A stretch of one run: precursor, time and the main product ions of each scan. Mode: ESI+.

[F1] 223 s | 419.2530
-----
m=199.1027 h=27
m=217.1198 h=44
m=257.1096 h=63
m=273.1793 h=41
m=276.1326 h=49
m=295.1256 h=23
m=299.1569 h=24
m=301.1778 h=41
m=303.1555 h=33
m=304.2388 h=29
m=327.1915 h=162
m=328.1937 h=23
m=331.1752 h=25
m=341.2086 h=103
m=342.2138 h=41
m=343.1928 h=37
m=343.2171 h=33
m=359.2141 h=51
m=361.1964 h=26
m=361.2320 h=24
m=385.1954 h=24
m=387.2123 h=999
m=388.2171 h=213
m=389.2158 h=57
m=401.2265 h=110
m=402.2290 h=98
m=403.2278 h=30
m=417.2276 h=69
-----

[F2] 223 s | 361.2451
-----
m=145.1028 h=145
m=156.0908 h=129
m=165.1226 h=140
m=171.1173 h=82
m=175.0727 h=137
m=213.1635 h=78
m=217.1170 h=87
m=217.1384 h=83
m=230.1277 h=78
m=256.1778 h=211
m=261.1379 h=76
m=273.1802 h=154
m=274.1886 h=200
m=277.0630 h=99
m=283.2057 h=109
m=285.2230 h=119
m=289.1756 h=92
m=291.1952 h=124
m=301.2155 h=104
m=318.1916 h=88
m=325.2086 h=88
m=327.1904 h=145
m=328.1945 h=103
m=329.2009 h=208
m=341.2094 h=88
m=342.1855 h=105
m=343.2216 h=154
m=359.2188 h=999
-----

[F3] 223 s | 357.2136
-----
m=109.0658 h=93
m=129.0659 h=91
m=133.0671 h=102
m=143.0800 h=78
m=159.0840 h=79
m=175.1425 h=93
m=176.0947 h=91
m=187.1458 h=87
m=199.1454 h=81
m=214.1046 h=96
m=215.0332 h=81
m=219.1771 h=81
m=263.1575 h=84
m=270.1587 h=79
m=281.1462 h=114
m=290.1173 h=93
m=290.1749 h=106
m=297.1808 h=105
m=313.1665 h=85
m=325.1752 h=999
m=326.1850 h=289
m=327.1464 h=129
m=327.1921 h=553
m=328.1936 h=117
m=338.2378 h=81
m=339.1899 h=300
m=341.2157 h=96
m=355.1867 h=199
-----

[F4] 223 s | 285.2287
-----
m=105.0680 h=397
m=107.0830 h=247
m=109.0988 h=276
m=119.0845 h=176
m=133.0978 h=384
m=143.0832 h=232
m=149.1284 h=520
m=156.0932 h=260
m=157.0959 h=216
m=161.1283 h=192
m=165.0801 h=176
m=173.1287 h=368
m=175.1460 h=240
m=185.1324 h=452
m=186.1367 h=265
m=188.1507 h=225
m=189.1649 h=196
m=199.1435 h=304
m=210.1334 h=216
m=211.1473 h=324
m=217.1574 h=236
m=227.1778 h=553
m=228.1933 h=201
m=242.1994 h=179
m=265.1938 h=293
m=267.2118 h=300
m=269.2242 h=999
m=283.2032 h=399
-----

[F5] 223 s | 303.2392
-----
m=105.0682 h=485
m=121.1006 h=327
m=131.0827 h=359
m=133.0977 h=319
m=145.0987 h=692
m=147.0787 h=362
m=147.1161 h=445
m=149.1304 h=557
m=157.0960 h=405
m=159.1151 h=405
m=183.1144 h=471
m=185.1311 h=448
m=189.1600 h=339
m=199.1430 h=904
m=201.1612 h=405
m=211.1486 h=388
m=225.1612 h=336
m=227.1757 h=999
m=228.1823 h=379
m=243.2078 h=373
m=245.1883 h=634
m=255.2094 h=342
m=257.2244 h=385
m=283.2034 h=347
m=285.2190 h=787
m=286.2190 h=468
m=287.2347 h=390
m=301.2120 h=758
-----

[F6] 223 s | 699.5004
-----
m=175.0687 h=29
m=186.1032 h=28
m=217.1185 h=57
m=223.0304 h=27
m=256.1793 h=47
m=270.1526 h=33
m=273.1812 h=49
m=274.1873 h=63
m=275.1976 h=52
m=284.1947 h=28
m=324.1572 h=32
m=325.1718 h=46
m=326.1820 h=39
m=327.1890 h=84
m=328.1905 h=33
m=343.2252 h=48
m=357.2026 h=192
m=358.2097 h=48
m=359.2169 h=254
m=360.2210 h=103
m=361.2332 h=999
m=362.2031 h=27
m=362.2377 h=243
m=363.2375 h=39
m=364.2436 h=31
m=365.1894 h=34
m=402.2614 h=37
m=419.2384 h=29
-----

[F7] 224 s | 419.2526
-----
m=145.1024 h=85
m=146.0977 h=70
m=171.1163 h=67
m=177.0545 h=81
m=231.0945 h=71
m=239.1329 h=71
m=249.1065 h=70
m=257.1129 h=202
m=258.1181 h=64
m=271.1608 h=100
m=303.2325 h=63
m=315.1937 h=87
m=327.1884 h=236
m=341.2052 h=281
m=342.2039 h=115
m=343.2219 h=150
m=347.1871 h=63
m=359.2119 h=152
m=360.2189 h=68
m=361.2337 h=62
m=385.1965 h=108
m=387.2111 h=999
m=387.2717 h=75
m=388.2132 h=363
m=389.2165 h=105
m=401.2244 h=117
m=402.2244 h=66
m=417.2205 h=237
-----

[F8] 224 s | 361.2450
-----
m=97.0288 h=82
m=158.8178 h=89
m=169.0956 h=127
m=175.0744 h=98
m=194.1186 h=85
m=215.1380 h=162
m=217.1194 h=118
m=218.1269 h=93
m=240.1466 h=106
m=256.1773 h=110
m=259.1312 h=84
m=267.2063 h=118
m=272.1773 h=106
m=273.1714 h=109
m=274.1873 h=374
m=301.2148 h=147
m=302.2074 h=85
m=303.1805 h=104
m=306.1758 h=125
m=307.1755 h=102
m=327.1921 h=363
m=327.2370 h=93
m=328.1953 h=96
m=331.3508 h=89
m=342.2151 h=101
m=343.2184 h=171
m=344.2298 h=128
m=359.2168 h=999
-----

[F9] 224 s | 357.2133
-----
m=131.0814 h=51
m=144.0839 h=60
m=159.1189 h=53
m=167.0332 h=51
m=175.1738 h=54
m=186.0622 h=54
m=195.0626 h=55
m=214.0908 h=68
m=215.1001 h=65
m=227.2109 h=55
m=228.1098 h=85
m=237.1334 h=51
m=243.0950 h=61
m=246.0871 h=59
m=257.1262 h=57
m=270.1589 h=64
m=282.0443 h=52
m=291.1653 h=55
m=297.1851 h=86
m=299.1608 h=77
m=325.1757 h=999
m=326.1786 h=248
m=327.1898 h=225
m=328.1930 h=69
m=339.1531 h=66
m=339.1904 h=247
m=343.2073 h=60
m=355.1778 h=73
-----

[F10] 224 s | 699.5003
-----
m=121.0625 h=31
m=165.1223 h=63
m=175.0736 h=53
m=178.0915 h=41
m=191.0584 h=31
m=212.1532 h=31
m=230.0762 h=33
m=245.1477 h=47
m=256.1833 h=33
m=269.1489 h=32
m=274.1859 h=64
m=286.1857 h=31
m=306.1741 h=40
m=325.1745 h=148
m=326.1788 h=58
m=327.1902 h=110
m=328.1943 h=39
m=329.2076 h=87
m=343.2253 h=64
m=357.1990 h=243
m=358.2059 h=194
m=359.2154 h=266
m=360.2173 h=72
m=361.2317 h=999
m=362.2351 h=240
m=365.1891 h=31
m=377.2115 h=52
m=402.2597 h=41
-----

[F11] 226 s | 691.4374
-----
m=141.0705 h=21
m=163.0776 h=22
m=168.1000 h=22
m=179.0864 h=35
m=214.0911 h=35
m=236.1263 h=22
m=297.1393 h=22
m=299.2152 h=22
m=311.1942 h=41
m=317.1686 h=27
m=325.1753 h=543
m=326.1812 h=156
m=326.2308 h=29
m=327.1884 h=57
m=329.2147 h=23
m=339.1900 h=46
m=340.1907 h=58
m=341.1723 h=28
m=341.2001 h=27
m=357.2017 h=999
m=358.2045 h=237
m=359.1783 h=22
m=359.2162 h=189
m=360.2202 h=42
m=373.1991 h=65
m=375.2081 h=41
m=428.1663 h=22
m=491.1168 h=23
-----

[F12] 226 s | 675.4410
-----
m=145.1001 h=57
m=159.0764 h=60
m=214.0972 h=50
m=235.0845 h=50
m=257.1455 h=52
m=267.2227 h=54
m=270.1590 h=100
m=281.1527 h=66
m=297.1805 h=53
m=316.6807 h=51
m=325.1772 h=302
m=326.1822 h=137
m=327.1878 h=74
m=336.1787 h=58
m=339.1893 h=209
m=340.1891 h=119
m=341.2072 h=999
m=342.2115 h=242
m=343.2217 h=207
m=344.2227 h=152
m=355.1729 h=62
m=355.1991 h=53
m=357.2021 h=684
m=358.2039 h=177
m=359.2117 h=179
m=360.2246 h=67
m=373.1906 h=60
m=661.0987 h=53
-----

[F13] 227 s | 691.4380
-----
m=201.1617 h=21
m=242.1253 h=26
m=281.1491 h=21
m=297.1822 h=32
m=325.1763 h=405
m=326.1807 h=76
m=327.1870 h=34
m=339.1898 h=35
m=341.2042 h=31
m=343.2198 h=22
m=357.2029 h=999
m=358.2068 h=271
m=359.2151 h=264
m=360.1497 h=21
m=361.2348 h=30
-----

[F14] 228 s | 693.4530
-----
m=229.0780 h=29
m=233.1537 h=25
m=270.1582 h=31
m=285.1460 h=29
m=311.1982 h=24
m=325.1756 h=353
m=326.1775 h=107
m=326.2171 h=37
m=327.1898 h=64
m=328.1899 h=24
m=329.2013 h=23
m=339.1890 h=38
m=340.1923 h=48
m=341.2043 h=24
m=343.2248 h=22
m=355.1852 h=30
m=356.1852 h=25
m=357.2025 h=999
m=358.2050 h=262
m=359.2161 h=298
m=360.2165 h=46
m=361.2305 h=44
m=373.1944 h=54
-----

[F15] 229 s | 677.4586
-----
m=135.0419 h=77
m=149.1375 h=89
m=185.1296 h=75
m=202.9211 h=80
m=314.2274 h=89
m=324.1625 h=88
m=325.1753 h=650
m=326.1804 h=240
m=327.1883 h=79
m=328.2137 h=83
m=339.1942 h=378
m=340.1823 h=95
m=340.2083 h=112
m=341.2083 h=993
m=342.2119 h=181
m=343.2209 h=751
m=344.2274 h=93
m=345.2361 h=398
m=357.2008 h=999
m=358.2028 h=353
m=359.2209 h=386
m=360.2156 h=79
m=361.2276 h=102
m=456.8128 h=79
m=509.2646 h=90
m=509.8531 h=77
m=513.3105 h=89
m=560.6761 h=90
-----

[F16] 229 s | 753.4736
-----
m=201.1247 h=79
m=203.0714 h=65
m=249.1074 h=119
m=257.1129 h=161
m=257.1456 h=96
m=272.1730 h=96
m=274.0562 h=64
m=279.1606 h=81
m=283.1687 h=68
m=317.1607 h=111
m=325.1767 h=236
m=339.1924 h=93
m=341.2102 h=126
m=343.2200 h=125
m=357.2052 h=436
m=358.2018 h=136
m=359.2155 h=75
m=374.1965 h=82
m=385.1983 h=180
m=387.2122 h=109
m=401.2253 h=86
m=415.2009 h=94
m=417.2200 h=585
m=418.2291 h=85
m=419.2388 h=999
m=419.3744 h=65
m=420.2408 h=282
m=421.2422 h=135
-----

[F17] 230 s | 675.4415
-----
m=133.0968 h=87
m=143.0870 h=85
m=147.1124 h=81
m=157.0943 h=81
m=197.1252 h=78
m=201.1246 h=89
m=201.1641 h=89
m=214.0942 h=79
m=256.2047 h=84
m=269.1228 h=92
m=295.1765 h=97
m=297.1392 h=79
m=325.1733 h=670
m=326.1855 h=103
m=327.1903 h=90
m=339.1906 h=657
m=340.1937 h=264
m=341.2062 h=535
m=342.2054 h=361
m=343.2209 h=331
m=345.2364 h=288
m=357.1998 h=999
m=358.2047 h=318
m=359.2181 h=185
m=360.2106 h=152
m=391.6894 h=85
m=431.1407 h=87
m=489.1338 h=85
-----

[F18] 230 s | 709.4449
-----
m=149.0937 h=122
m=194.0438 h=81
m=229.0857 h=108
m=231.0963 h=109
m=243.1385 h=75
m=286.1539 h=137
m=317.2085 h=82
m=321.2483 h=75
m=325.1746 h=110
m=326.1768 h=102
m=339.2013 h=99
m=340.1935 h=72
m=341.1748 h=165
m=342.1765 h=89
m=343.1811 h=117
m=357.2006 h=486
m=358.2036 h=288
m=359.2154 h=100
m=361.1959 h=82
m=361.2338 h=85
m=372.1415 h=89
m=373.1907 h=999
m=374.1980 h=241
m=375.2107 h=352
m=376.2127 h=162
m=379.1847 h=155
m=391.2247 h=76
m=497.8085 h=76
-----

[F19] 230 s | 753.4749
-----
m=165.0482 h=51
m=185.0943 h=60
m=245.1880 h=50
m=247.1371 h=53
m=257.1131 h=212
m=258.1214 h=50
m=259.1024 h=54
m=273.1806 h=135
m=325.1736 h=139
m=326.1881 h=77
m=326.2153 h=63
m=339.1583 h=54
m=341.2027 h=67
m=343.2207 h=64
m=355.1540 h=70
m=357.1989 h=196
m=358.2036 h=130
m=359.2137 h=179
m=373.1793 h=72
m=387.2109 h=91
m=401.2278 h=57
m=415.2068 h=128
m=417.2238 h=513
m=418.2254 h=149
m=419.1754 h=79
m=419.2387 h=999
m=420.2401 h=255
m=421.2495 h=137
-----

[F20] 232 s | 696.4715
-----
m=233.1509 h=22
m=269.1529 h=32
m=270.1577 h=25
m=271.1617 h=20
m=299.1638 h=24
m=325.1759 h=292
m=325.2084 h=149
m=326.1787 h=126
m=326.2133 h=24
m=327.1860 h=46
m=328.1947 h=21
m=339.1899 h=23
m=340.1949 h=49
m=341.2114 h=23
m=345.2397 h=26
m=357.2024 h=999
m=358.2052 h=306
m=359.2166 h=628
m=360.2209 h=113
m=361.2346 h=108
m=362.2361 h=43
-----

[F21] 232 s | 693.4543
-----
m=325.1760 h=131
m=325.2122 h=47
m=326.1796 h=35
m=357.2034 h=999
m=358.2057 h=258
m=359.2176 h=338
m=360.2213 h=70
m=361.2298 h=27
-----

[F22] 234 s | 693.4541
-----
m=270.1580 h=25
m=325.1768 h=267
m=326.1799 h=83
m=327.1859 h=24
m=329.2052 h=23
m=339.1917 h=37
m=340.1994 h=31
m=357.2031 h=999
m=358.2067 h=230
m=359.2173 h=226
m=360.2213 h=49
-----

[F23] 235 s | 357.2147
-----
m=213.0886 h=24
m=241.1186 h=31
m=241.1526 h=25
m=242.1603 h=24
m=253.1571 h=24
m=259.1296 h=45
m=269.1511 h=43
m=270.1578 h=200
m=271.1619 h=25
m=285.1433 h=75
m=287.1633 h=29
m=296.1727 h=53
m=299.1626 h=29
m=302.1419 h=34
m=325.1762 h=999
m=326.1792 h=260
m=327.1867 h=62
m=339.1919 h=305
m=340.1981 h=110
m=341.2044 h=48
-----

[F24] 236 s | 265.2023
-----
m=91.0540 h=426
m=141.0769 h=497
m=143.0845 h=584
m=154.0767 h=440
m=155.0873 h=593
m=166.0726 h=512
m=167.0834 h=626
m=169.1024 h=406
m=171.1167 h=426
m=172.1228 h=421
m=180.0950 h=354
m=181.1021 h=468
m=182.1048 h=440
m=183.1163 h=617
m=184.0807 h=363
m=185.1306 h=497
m=194.1036 h=454
m=195.1161 h=655
m=197.1351 h=459
m=209.1292 h=999
m=210.1466 h=468
m=223.1467 h=416
m=224.1486 h=359
m=225.1610 h=397
m=227.1398 h=397
m=237.1617 h=349
m=245.1513 h=435
m=245.1851 h=450
-----

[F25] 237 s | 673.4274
-----
m=155.9666 h=41
m=158.1066 h=35
m=242.1330 h=48
m=259.1735 h=48
m=270.1566 h=62
m=277.1859 h=41
m=284.3024 h=38
m=287.1419 h=34
m=297.2188 h=34
m=310.6921 h=36
m=311.1969 h=78
m=317.2164 h=34
m=325.1784 h=88
m=326.1826 h=69
m=339.1923 h=999
m=340.1967 h=209
m=341.2065 h=388
m=342.2114 h=101
m=343.2216 h=112
m=343.2864 h=40
m=357.1992 h=205
m=358.2074 h=112
m=359.2147 h=41
m=383.2057 h=35
m=445.0304 h=37
m=468.1778 h=41
m=495.9152 h=34
m=615.1824 h=37
-----

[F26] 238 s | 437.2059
-----
m=93.0688 h=65
m=109.0992 h=70
m=165.1023 h=72
m=171.0655 h=66
m=176.9835 h=66
m=183.1286 h=66
m=193.9916 h=78
m=213.1609 h=66
m=255.2123 h=74
m=270.0908 h=72
m=270.1584 h=105
m=271.1681 h=66
m=272.1752 h=69
m=292.1552 h=81
m=299.0196 h=86
m=325.2112 h=99
m=326.1793 h=121
m=334.0527 h=73
m=339.1944 h=174
m=340.1957 h=82
m=344.2238 h=169
m=357.2015 h=999
m=358.2036 h=155
m=359.2200 h=826
m=360.2190 h=138
m=379.1382 h=77
m=379.7021 h=69
m=381.2007 h=72
-----

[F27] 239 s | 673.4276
-----
m=109.0950 h=54
m=182.1012 h=43
m=197.1172 h=42
m=243.1670 h=45
m=258.1747 h=45
m=270.1608 h=49
m=271.1681 h=41
m=277.1395 h=47
m=277.1660 h=43
m=299.1538 h=42
m=321.2491 h=55
m=325.1776 h=93
m=334.2200 h=42
m=337.0862 h=52
m=339.1924 h=999
m=340.1944 h=198
m=341.2054 h=146
m=343.2222 h=96
m=357.2001 h=223
m=357.2509 h=44
m=359.2156 h=71
m=372.2038 h=45
m=373.1644 h=46
m=436.1693 h=57
m=437.1841 h=76
m=438.2085 h=42
m=591.9471 h=48
m=615.4244 h=47
-----

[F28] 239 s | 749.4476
-----
m=153.0547 h=86
m=208.7955 h=75
m=217.1195 h=82
m=257.1045 h=75
m=269.1533 h=82
m=285.1488 h=88
m=310.1907 h=75
m=325.1277 h=73
m=339.1881 h=154
m=355.1827 h=117
m=357.2000 h=460
m=358.2044 h=105
m=359.2195 h=154
m=366.1463 h=72
m=379.1981 h=75
m=383.1833 h=111
m=384.1815 h=75
m=387.2126 h=151
m=413.2585 h=88
m=415.2057 h=439
m=417.2209 h=128
m=419.2350 h=111
m=420.2431 h=73
m=434.1556 h=77
m=437.1904 h=999
m=438.1953 h=197
m=453.1730 h=87
m=646.1552 h=86
-----

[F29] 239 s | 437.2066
-----
m=116.0333 h=123
m=126.9694 h=106
m=143.0849 h=93
m=145.0127 h=91
m=159.1168 h=116
m=241.1878 h=99
m=252.1089 h=103
m=259.1254 h=116
m=266.1376 h=121
m=274.1522 h=99
m=299.1056 h=95
m=303.1153 h=93
m=311.0641 h=101
m=325.1726 h=93
m=330.2113 h=141
m=333.1474 h=106
m=339.1892 h=103
m=340.2137 h=95
m=342.2252 h=95
m=347.2140 h=93
m=357.2032 h=999
m=358.2080 h=460
m=359.2176 h=801
m=360.2201 h=247
m=375.2083 h=93
m=385.2294 h=112
m=391.1390 h=106
m=415.1097 h=103
-----

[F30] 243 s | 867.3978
-----
m=161.0987 h=29
m=201.1277 h=37
m=248.8578 h=38
m=303.1567 h=31
m=332.9437 h=36
m=347.0616 h=34
m=357.2129 h=56
m=359.2251 h=32
m=363.1281 h=29
m=364.4302 h=29
m=373.1602 h=33
m=379.1473 h=35
m=437.1889 h=48
m=438.2091 h=30
m=453.1090 h=35
m=453.1655 h=999
m=454.1691 h=258
m=455.1632 h=273
m=456.1789 h=59
m=457.1782 h=59
m=501.2701 h=39
m=512.0310 h=33
m=523.1429 h=33
m=616.1053 h=34
m=661.3552 h=32
m=705.3036 h=32
m=759.6410 h=33
m=766.3924 h=33
-----

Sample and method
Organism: Cyanobacteria
Acquired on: maXis
Preparation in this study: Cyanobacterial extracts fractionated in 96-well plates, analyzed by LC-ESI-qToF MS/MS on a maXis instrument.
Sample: method: LC-ESI-qToF MS/MS, maXis
Study: Cyanobacteria
Repository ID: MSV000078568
